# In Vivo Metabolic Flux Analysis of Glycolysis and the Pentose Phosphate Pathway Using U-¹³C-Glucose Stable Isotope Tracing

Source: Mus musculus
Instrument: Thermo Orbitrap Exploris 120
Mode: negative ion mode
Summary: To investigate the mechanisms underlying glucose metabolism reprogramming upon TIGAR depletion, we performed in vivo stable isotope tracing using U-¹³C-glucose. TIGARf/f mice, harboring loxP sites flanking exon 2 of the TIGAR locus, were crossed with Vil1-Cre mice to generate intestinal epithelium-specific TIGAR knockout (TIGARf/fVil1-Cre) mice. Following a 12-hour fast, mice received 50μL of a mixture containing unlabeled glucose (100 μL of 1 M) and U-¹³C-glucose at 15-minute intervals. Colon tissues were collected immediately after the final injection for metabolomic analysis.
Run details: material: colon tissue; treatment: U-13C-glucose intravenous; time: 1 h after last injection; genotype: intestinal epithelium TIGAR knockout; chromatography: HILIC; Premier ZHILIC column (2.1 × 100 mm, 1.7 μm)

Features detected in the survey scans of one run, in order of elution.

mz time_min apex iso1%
117.9287 0.03 2.4e5 -
116.9286 0.05 1.9e6 -
134.8947 0.06 2.6e5 -
172.9579 0.07 5.2e5 -
168.9894 0.08 5.7e5 -
141.0170 0.09 4.5e5 -
73.0295 0.10 4.5e5 -
134.8947 0.11 2.5e5 -
117.9287 0.11 2.2e5 -
168.9894 0.11 5.6e5 -
117.9287 0.14 2.3e5 -
73.0295 0.15 4.3e5 -
172.9579 0.17 5.2e5 -
134.8947 0.17 2.6e5 -
116.9286 0.18 1.8e6 -
117.9287 0.18 2.3e5 -
172.9579 0.20 5.5e5 -
116.9286 0.22 1.8e6 -
168.9894 0.22 5.6e5 -
172.9579 0.22 5.1e5 -
117.9287 0.22 2.1e5 -
168.9894 0.24 5.4e5 -
154.9474 0.24 6.9e5 -
119.9472 0.24 2.3e5 -
141.0170 0.27 4.7e5 -
146.9660 0.27 9.6e5 -
172.9579 0.30 5.1e5 -
119.9470 0.30 2.3e5 -
116.9286 0.31 1.7e6 -
141.0170 0.31 4.5e5 -
773.5878 0.32 4.3e5 66
915.5990 0.32 2.8e5 -
134.0472 0.32 2.7e5 -
564.3444 0.33 1.5e6 36
661.4390 0.33 1.5e6 46
407.2955 0.33 1.2e6 22
655.4215 0.33 6.2e5 41
73.0295 0.33 6.0e5 -
703.5520 0.33 5.0e5 50
580.3392 0.33 5.0e5 40
675.5207 0.33 3.7e5 55
508.2817 0.33 2.6e5 -
443.2475 0.33 2.1e6 19
723.5931 0.33 6.8e5 60
165.0408 0.33 6.4e5 -
297.0471 0.33 5.6e5 -
585.3288 0.33 5.5e5 42
253.1446 0.33 5.4e5 -
543.2962 0.33 3.9e5 -
573.2079 0.33 3.6e5 -
409.3111 0.33 3.5e5 -
85.0043 0.33 3.1e5 -
739.5878 0.33 2.9e5 -
445.3686 0.33 2.5e5 -
429.1948 0.34 1.8e6 -
457.2264 0.34 1.1e6 -
91.0221 0.34 1.0e6 -
941.4267 0.34 8.3e5 -
373.0451 0.34 5.6e5 -
534.2623 0.34 5.1e5 -
585.2078 0.34 4.3e5 -
149.0096 0.34 4.2e5 -
470.2587 0.34 3.9e5 -
388.1554 0.34 3.9e5 -
96.3915 0.34 3.6e5 -
469.2507 0.34 3.6e5 -
567.2857 0.34 3.5e5 -
285.2225 0.34 3.2e5 -
447.0641 0.34 2.9e5 -
723.4973 0.34 2.9e5 -
121.3213 0.34 2.7e5 -
583.2597 0.34 2.5e5 -
701.5366 0.34 2.4e5 -
434.2661 0.34 1.6e6 21
815.4869 0.34 1.6e6 60
96.1676 0.34 1.6e6 -
301.1663 0.34 1.0e6 -
461.2911 0.34 1.0e6 38
96.2791 0.34 8.5e5 -
413.2909 0.34 6.8e5 -
410.2216 0.34 6.6e5 -
421.2266 0.34 5.7e5 -
93.5009 0.34 4.7e5 -
277.1661 0.34 4.0e5 -
441.3219 0.34 3.9e5 -
298.1297 0.34 3.6e5 -
93.7248 0.34 3.3e5 -
96.3906 0.34 3.1e5 -
96.5030 0.34 2.2e5 -
361.3112 0.34 1.5e6 -
839.4865 0.34 1.1e6 60
415.3065 0.34 1.1e6 -
233.1546 0.34 9.3e5 -
481.2993 0.34 7.4e5 -
221.1547 0.35 2.0e6 -
791.4868 0.35 1.7e6 57
250.1449 0.35 1.7e6 -
656.5008 0.35 1.7e6 -
311.2955 0.35 1.4e6 -
824.5813 0.35 1.4e6 -
